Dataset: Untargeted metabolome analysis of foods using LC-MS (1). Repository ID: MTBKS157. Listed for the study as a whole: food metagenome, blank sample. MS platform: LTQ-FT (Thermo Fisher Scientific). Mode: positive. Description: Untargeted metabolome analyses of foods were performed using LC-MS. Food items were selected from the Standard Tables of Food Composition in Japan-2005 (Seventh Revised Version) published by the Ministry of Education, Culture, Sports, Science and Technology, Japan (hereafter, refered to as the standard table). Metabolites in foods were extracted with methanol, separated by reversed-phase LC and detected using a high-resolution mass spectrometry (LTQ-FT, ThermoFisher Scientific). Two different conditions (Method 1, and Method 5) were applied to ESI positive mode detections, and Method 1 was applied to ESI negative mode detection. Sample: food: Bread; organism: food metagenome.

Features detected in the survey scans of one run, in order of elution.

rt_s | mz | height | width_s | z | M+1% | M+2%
2102 | 656.617 | 3.0e4 | 10 | 2 | 57 | -
2102 | 690.523 | 2.8e4 | 34 | - | - | -
2102 | 525.494 | 2.7e4 | 14 | - | - | -
2102 | 676.110 | 2.6e4 | 8 | - | - | -
2102 | 820.800 | 2.2e4 | 14 | 3 | 185 | -
2104 | 602.351 | 5.0e4 | 14 | 1 | 19 | -
2104 | 690.507 | 2.6e4 | 35 | - | - | -
2104 | 613.787 | 2.5e4 | 26 | - | - | -
2108 | 691.336 | 7.0e4 | 10 | - | - | -
2108 | 691.537 | 5.3e4 | 12 | - | - | -
2108 | 864.170 | 2.8e4 | 8 | - | - | -
2108 | 863.920 | 2.5e4 | 10 | 2 | 67 | -
2108 | 613.815 | 2.5e4 | 10 | - | - | -
2112 | 594.839 | 2.9e4 | 10 | - | - | -
2114 | 410.247 | 7.8e4 | 12 | - | - | -
2114 | 546.326 | 7.4e4 | 12 | 3 | 93 | -
2116 | 409.996 | 8.9e4 | 14 | 2 | 37 | -
2118 | 724.146 | 9.0e4 | 10 | 1 | 38 | -
2122 | 652.359 | 7.4e4 | 10 | 2 | 112 | -
2122 | 584.925 | 6.5e4 | 12 | - | - | -
2122 | 584.725 | 6.5e4 | 10 | - | - | -
2122 | 584.524 | 4.0e4 | 14 | 1 | 16 | -
2122 | 468.499 | 3.8e4 | 10 | - | - | -
2122 | 653.111 | 3.8e4 | 12 | - | - | -
2122 | 468.248 | 3.6e4 | 12 | 2 | 77 | -
2122 | 730.654 | 3.1e4 | 12 | 2 | 60 | -
2122 | 569.479 | 2.8e4 | 10 | - | - | -
2122 | 711.346 | 2.6e4 | 10 | 2 | 71 | -
2122 | 869.476 | 2.5e4 | 10 | 3 | 117 | -
2122 | 711.095 | 2.4e4 | 10 | 2 | 119 | -
2122 | 569.077 | 2.2e4 | 12 | - | - | -
2124 | 791.909 | 3.3e4 | 12 | - | - | -
2124 | 569.278 | 3.2e4 | 12 | - | - | -
2124 | 613.824 | 2.7e4 | 12 | - | - | -
2124 | 585.126 | 2.6e4 | 14 | - | - | -
2126 | 751.396 | 5.1e4 | 22 | 2 | 57 | -
2126 | 751.145 | 3.3e4 | 20 | - | - | -
2126 | 755.361 | 2.9e4 | 12 | 3 | 108 | -
2126 | 690.548 | 2.4e4 | 14 | - | - | -
2127 | 751.647 | 5.3e4 | 20 | - | - | -
